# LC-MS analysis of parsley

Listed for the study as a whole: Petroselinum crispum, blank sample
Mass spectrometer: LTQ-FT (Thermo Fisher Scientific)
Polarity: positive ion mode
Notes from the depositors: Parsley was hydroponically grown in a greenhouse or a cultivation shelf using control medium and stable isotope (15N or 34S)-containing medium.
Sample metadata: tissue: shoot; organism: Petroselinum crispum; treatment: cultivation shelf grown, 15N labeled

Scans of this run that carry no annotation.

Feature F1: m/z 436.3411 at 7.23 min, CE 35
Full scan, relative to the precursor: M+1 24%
```text
390.9974	1000
```

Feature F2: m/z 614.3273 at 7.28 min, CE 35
```text
602.3192	1000
595.7686	559
569.0465	496
553.1202	461
511.5852	450
575.9786	420
578.2083	414
596.9511	403
493.4636	390
567.9833	361
548.0479	355
572.8486	275
306.6996	238
265.1082	220
271.0747	172
543.7537	170
```

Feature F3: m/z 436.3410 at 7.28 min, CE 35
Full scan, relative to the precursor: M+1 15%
```text
391.1379	1000
390.4500	63
149.0047	55
417.9110	51
413.1571	46
```

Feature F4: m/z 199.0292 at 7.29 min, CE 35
```text
157.9221	1000
96.9706	400
83.0525	367
111.0008	245
121.0820	228
106.9769	216
95.0405	209
81.0429	201
181.0287	187
69.0309	183
114.0826	143
100.0186	116
92.9918	112
79.0028	106
128.1126	103
163.0493	92
125.0247	90
180.1514	85
67.0399	82
72.0869	80
71.0750	64
86.0280	62
109.1123	51
135.0616	42
110.1049	41
```

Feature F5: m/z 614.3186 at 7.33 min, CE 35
```text
597.0438	1000
592.8448	695
567.9697	671
572.5087	600
557.8658	521
553.4481	490
570.2025	420
470.1308	374
587.0086	301
301.2900	295
533.7449	279
559.9122	188
577.7801	187
583.7764	176
372.8387	153
451.2812	148
579.9459	142
585.4300	108
```

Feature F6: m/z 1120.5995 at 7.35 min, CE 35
```text
990.0647	1000
767.1532	446
1074.8153	229
```

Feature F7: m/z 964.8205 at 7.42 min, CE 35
```text
938.6602	1000
946.6182	874
```

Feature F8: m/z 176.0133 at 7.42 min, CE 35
```text
158.0166	1000
134.9978	421
129.9737	204
148.0202	161
146.9341	87
133.1134	67
131.9556	45
```

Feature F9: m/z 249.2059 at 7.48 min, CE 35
```text
172.9746	1000
231.1871	277
114.9007	264
220.9804	120
116.9923	95
174.9295	90
207.9659	79
202.9877	77
100.9531	74
189.0777	47
193.0577	41
```

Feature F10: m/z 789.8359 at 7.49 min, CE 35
```text
762.4188	1000
775.6187	577
415.8362	479
746.9747	463
727.1302	305
744.4129	204
284.1920	175
```

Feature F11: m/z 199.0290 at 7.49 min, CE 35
```text
157.9427	1000
82.9811	334
96.9925	305
111.0472	259
107.0792	231
81.0070	193
95.0810	177
121.0901	177
69.0397	173
114.0440	150
93.0287	147
100.0053	130
163.1184	94
181.1983	93
128.0604	90
72.0175	83
85.9943	78
125.1153	68
79.0401	63
66.9771	58
98.1069	51
135.1181	50
96.0624	41
139.1242	40
```

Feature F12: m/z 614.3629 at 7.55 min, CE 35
```text
574.7654	1000
595.9612	914
493.1330	781
594.4059	707
530.6241	648
551.4440	617
597.4434	559
577.8172	447
552.9765	355
581.4531	339
584.5487	309
540.0574	293
503.4738	288
601.2737	283
497.9258	201
330.9919	192
367.3676	181
555.6611	130
504.1574	120
529.0472	118
516.1613	109
572.8751	93
552.3137	57
```

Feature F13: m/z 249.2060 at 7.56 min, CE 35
```text
173.1249	1000
114.9109	516
231.0198	409
117.0771	205
175.1280	192
220.9673	148
208.1258	115
193.1366	113
203.0046	96
234.0984	66
100.9757	60
```

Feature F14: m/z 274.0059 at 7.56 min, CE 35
```text
255.1130	1000
233.0744	955
256.0575	890
228.2421	282
257.0325	240
227.1902	195
250.8655	133
202.0415	123
122.9427	123
190.8313	106
199.0115	101
215.0279	83
135.0518	79
141.0829	75
147.0947	65
246.7364	65
224.2251	59
107.9655	54
242.2856	53
201.1210	53
216.9920	50
```

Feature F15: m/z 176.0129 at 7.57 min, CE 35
```text
157.8773	1000
135.0236	420
129.9823	104
153.0204	92
137.0150	70
148.0218	67
134.1533	50
```

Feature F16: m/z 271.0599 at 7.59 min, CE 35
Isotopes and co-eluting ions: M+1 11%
```text
152.9250	1000
253.1243	736
229.2136	726
203.0291	595
230.0802	400
243.0983	375
225.1560	286
211.0420	142
227.2448	117
147.0565	116
145.0609	116
120.9461	87
228.1002	83
181.1449	75
186.9238	73
214.9697	68
96.9890	64
119.0325	61
163.0002	59
175.1407	54
171.0388	47
165.0905	44
251.8299	43
235.2809	41
```

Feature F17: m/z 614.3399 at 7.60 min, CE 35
```text
595.8871	1000
597.0208	507
470.0381	479
599.8198	335
582.3483	172
259.0482	168
531.8641	149
564.9944	141
594.0473	116
553.5212	107
549.6945	103
572.5051	88
569.9729	86
579.2728	72
374.1999	68
567.8687	59
291.2202	54
331.7484	52
```

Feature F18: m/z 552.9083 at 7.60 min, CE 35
```text
535.6592	1000
544.4805	981
526.4773	713
513.9067	650
467.2957	608
283.3130	587
483.9213	521
524.9202	506
510.0259	382
506.8620	329
531.4046	325
534.1816	311
391.2635	287
471.1368	280
509.2925	269
507.5641	234
372.3253	195
528.2772	114
463.8911	80
512.0490	72
```

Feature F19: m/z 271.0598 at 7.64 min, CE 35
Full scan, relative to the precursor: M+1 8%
```text
152.9855	1000
229.1568	372
203.0836	354
253.2899	354
243.1345	311
224.9879	188
230.0970	170
145.0605	164
146.9228	156
120.9293	152
154.0364	113
165.0224	95
119.0447	92
135.0788	78
197.1730	62
215.2268	59
211.1178	58
189.0193	56
226.0184	54
213.9848	53
161.1038	48
227.1532	47
242.1995	46
200.8809	45
90.9650	43
```

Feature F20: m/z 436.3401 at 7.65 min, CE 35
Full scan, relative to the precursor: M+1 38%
```text
391.0593	1000
260.7624	58
394.9814	56
```

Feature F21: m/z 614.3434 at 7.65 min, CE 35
```text
593.8859	1000
553.3848	792
596.0566	624
554.3857	622
343.9653	447
590.5501	428
598.3696	404
501.0905	366
483.0278	329
521.4717	229
477.3478	209
373.2290	203
265.3086	200
599.1375	193
480.9057	188
568.2560	185
591.4764	171
552.1142	170
245.1531	134
542.8998	124
589.6627	107
567.6422	101
```

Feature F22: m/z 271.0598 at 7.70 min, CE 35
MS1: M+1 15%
```text
153.0220	1000
253.0721	777
229.0996	429
203.0063	397
230.0352	364
243.0505	280
225.0726	277
211.1100	174
144.8973	127
162.9749	92
147.0780	92
227.1596	78
164.9916	76
116.1575	64
187.1633	62
183.0770	60
154.0848	60
157.1441	58
247.7530	50
228.1848	47
161.1700	45
149.1798	45
254.1894	43
200.8120	42
```

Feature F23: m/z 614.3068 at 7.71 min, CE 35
```text
596.3638	1000
572.8039	595
553.4632	451
485.0253	340
578.9811	327
222.1585	285
577.6291	269
581.7093	260
562.6382	202
463.2589	187
201.1325	130
584.1943	101
223.2121	91
399.3425	86
600.9042	80
```

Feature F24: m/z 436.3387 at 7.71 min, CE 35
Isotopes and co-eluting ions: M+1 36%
```text
391.1376	1000
394.8525	46
407.8922	44
```

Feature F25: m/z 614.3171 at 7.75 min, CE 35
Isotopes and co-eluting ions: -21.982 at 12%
```text
553.3582	1000
584.9973	933
572.5490	742
560.6929	678
602.7617	641
603.4630	636
575.9749	507
530.0634	446
361.2245	422
586.6440	418
597.7082	393
521.8170	311
546.2251	289
567.8513	286
448.6920	264
465.4143	236
454.8246	209
359.2497	166
534.9454	134
596.2716	133
```

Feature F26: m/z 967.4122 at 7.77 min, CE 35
```text
825.2776	1000
948.5325	666
939.5419	547
947.0471	244
949.4124	226
```

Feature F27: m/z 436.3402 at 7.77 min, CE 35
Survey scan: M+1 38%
```text
391.0506	1000
149.0329	88
```

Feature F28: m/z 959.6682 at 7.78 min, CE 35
```text
941.8292	1000
895.5991	351
950.2048	153
```

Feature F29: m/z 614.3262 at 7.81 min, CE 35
```text
573.5240	1000
601.0435	860
553.3749	592
568.5507	475
603.5248	447
567.0911	442
535.4213	292
582.2553	257
571.0775	245
555.4746	231
556.1994	228
586.9490	228
597.4695	227
572.8008	211
595.8505	189
470.2242	160
257.2223	157
552.5225	152
287.0320	130
456.1442	90
```

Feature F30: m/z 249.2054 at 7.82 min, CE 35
```text
172.9377	1000
230.9895	317
115.0212	184
203.1554	146
116.9601	114
193.1435	100
207.9484	95
175.0149	93
101.0826	72
221.0741	70
209.0744	49
132.9733	40
```

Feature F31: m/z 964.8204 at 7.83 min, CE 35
```text
920.8621	1000
947.6312	731
697.6453	629
854.0750	432
947.0153	379
```

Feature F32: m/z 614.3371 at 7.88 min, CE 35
```text
596.1923	1000
572.7571	828
567.9067	418
244.7912	372
586.3431	370
355.3986	273
521.8646	258
597.4393	234
497.5486	219
578.3284	210
446.4171	201
288.6995	148
554.3663	129
479.0714	126
568.5478	125
416.6823	118
574.9617	110
495.2996	109
590.8011	94
293.2809	72
```

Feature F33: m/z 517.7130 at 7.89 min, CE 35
```text
494.9615	1000
207.2254	899
462.9617	662
395.6982	522
481.7125	463
458.3958	453
254.9387	402
246.1985	396
507.8743	379
499.0217	375
475.8102	260
474.1387	249
234.1051	187
499.8672	148
471.4672	142
```

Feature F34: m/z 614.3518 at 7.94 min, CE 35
```text
595.7441	1000
596.9579	764
497.5099	753
436.8989	667
541.6958	609
575.6915	420
572.8940	419
281.2330	295
602.3154	247
228.8956	193
568.7326	176
553.3022	141
555.7852	133
587.7067	124
598.7341	122
282.2089	116
586.9368	108
271.0484	107
479.3088	91
552.4269	82
604.7844	82
```

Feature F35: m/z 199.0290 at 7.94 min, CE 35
```text
157.9990	1000
97.0300	358
83.0644	340
110.9711	268
69.0414	204
106.9918	186
121.0543	175
81.0316	170
93.0531	164
95.0618	162
181.0883	153
100.1031	131
113.9780	123
128.1220	108
78.9539	80
180.1804	74
124.9996	72
135.0586	72
66.9652	71
85.9335	71
163.0274	63
156.1472	57
124.0802	47
171.1484	42
84.9553	42
```

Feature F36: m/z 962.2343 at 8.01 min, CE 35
```text
917.7158	1000
931.0191	889
882.6057	682
920.6292	161
916.8719	128
```

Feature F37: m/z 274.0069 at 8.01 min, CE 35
```text
232.8346	1000
255.1051	895
256.1770	802
228.1758	495
245.1704	327
226.8065	307
163.0262	304
217.8937	282
250.7622	229
199.0075	223
230.1897	196
133.1001	175
130.9781	167
201.0834	149
173.9445	145
119.0203	137
231.0598	132
225.2039	131
262.3291	131
173.0589	130
171.1143	98
186.8835	96
246.3023	78
215.0486	78
212.1275	75
139.1396	58
172.1489	57
114.9653	47
```

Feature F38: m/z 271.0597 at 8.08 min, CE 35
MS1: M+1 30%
```text
152.9185	1000
203.0637	478
229.9447	465
228.9094	450
253.1871	397
243.0624	316
225.0267	264
215.1299	231
189.2029	133
145.0185	127
158.1070	123
172.9318	115
121.0163	112
209.1546	92
213.1478	89
197.0477	87
227.1328	83
147.0213	78
201.2552	66
177.0835	62
187.2024	53
212.2709	53
233.8779	48
119.1568	45
205.1511	45
155.0169	43
144.1656	41
```

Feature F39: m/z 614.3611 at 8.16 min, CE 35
```text
567.1678	1000
539.5698	810
596.6038	699
287.8814	649
582.4478	638
553.7186	445
218.8251	438
532.3184	424
584.5066	423
503.3622	418
599.7596	362
595.5412	297
458.5088	296
607.8431	276
591.2407	224
443.2177	209
572.7101	185
586.3651	142
```

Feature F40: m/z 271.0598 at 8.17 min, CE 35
```text
152.9434	1000
253.0965	647
203.0827	566
229.0341	454
243.1173	357
225.0519	298
230.0159	297
147.0200	246
119.0657	185
173.1794	131
211.0320	131
162.9915	130
248.9984	130
121.0640	106
207.1336	99
191.0007	69
215.0300	66
144.8730	57
241.0048	51
227.0045	49
201.1122	47
197.1310	46
```

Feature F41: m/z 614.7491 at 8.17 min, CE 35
```text
597.1456	1000
614.7513	752
572.9913	680
598.9853	631
605.4077	567
268.3331	499
534.1125	494
568.5706	472
566.7414	408
597.8090	307
599.6148	247
551.2165	231
569.4310	227
588.5817	211
570.4462	196
553.3813	159
281.1270	139
242.1801	88
```

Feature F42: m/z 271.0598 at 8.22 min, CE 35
```text
253.1900	1000
153.0325	775
203.0517	723
271.0580	495
229.8922	452
225.0952	411
243.0182	408
229.0763	371
211.1373	297
145.1171	211
146.9378	188
172.9191	175
121.0561	156
158.0537	138
215.2402	127
201.2225	113
187.1926	100
133.0953	93
185.2147	86
183.0860	82
93.1213	76
177.0113	74
189.0818	73
111.0884	71
241.0364	69
227.2514	62
129.9960	60
168.9605	59
```

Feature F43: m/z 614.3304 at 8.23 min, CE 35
```text
597.3127	1000
592.7772	715
512.7476	633
552.5820	557
582.1849	484
517.8505	462
553.6275	459
577.4661	360
596.3485	324
568.5656	305
481.9522	286
566.3231	281
551.5535	245
554.6920	238
492.5828	234
231.2594	224
584.5798	177
573.2726	175
578.7986	162
490.4106	147
243.0428	119
362.4349	107
```

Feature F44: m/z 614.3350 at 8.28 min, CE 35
```text
567.9439	1000
495.9168	893
543.3544	839
570.2647	801
591.9935	778
597.1841	577
551.5558	572
525.4725	524
422.4784	381
574.2375	328
595.9578	306
596.5768	270
309.2946	269
572.9833	232
389.8340	177
```

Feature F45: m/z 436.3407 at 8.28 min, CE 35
```text
391.1347	1000
390.4676	220
148.9736	51
```

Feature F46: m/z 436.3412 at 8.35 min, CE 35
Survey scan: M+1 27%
```text
391.0301	1000
418.0262	41
```

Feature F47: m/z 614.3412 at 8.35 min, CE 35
```text
595.8679	1000
359.1640	702
579.0549	651
553.1348	607
510.7993	521
272.2703	477
479.0037	447
474.4277	384
568.1710	350
267.1371	343
597.5422	343
539.8894	301
568.9010	250
578.2394	230
288.1881	184
358.2573	181
545.5192	172
582.5143	166
573.1442	121
300.2220	121
608.0668	95
```

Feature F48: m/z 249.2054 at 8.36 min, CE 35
```text
172.9568	1000
231.1060	262
203.0853	120
117.0228	120
175.0187	95
207.8302	91
220.8556	78
193.1047	59
```

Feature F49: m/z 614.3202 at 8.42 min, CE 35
```text
572.7309	1000
553.6310	696
596.1918	611
596.8542	525
592.9641	449
310.0875	319
336.0928	292
554.3308	201
513.0969	195
552.7222	193
469.5202	185
575.9261	144
581.5595	109
585.6154	91
586.3040	91
521.0909	86
566.8876	81
523.9731	81
568.1046	71
496.2588	65
571.4620	50
```

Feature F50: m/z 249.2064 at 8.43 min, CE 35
```text
173.0197	1000
114.8970	473
230.9532	318
174.8760	189
203.0077	140
208.0938	110
117.0468	103
193.1642	73
100.9857	50
221.1517	50
209.0139	49
```

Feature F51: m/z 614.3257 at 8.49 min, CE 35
```text
595.9189	1000
525.5824	698
554.5948	393
567.5536	361
553.4984	286
266.2254	244
573.5407	224
534.8410	169
596.9488	167
517.7585	65
578.2271	65
593.9072	60
```
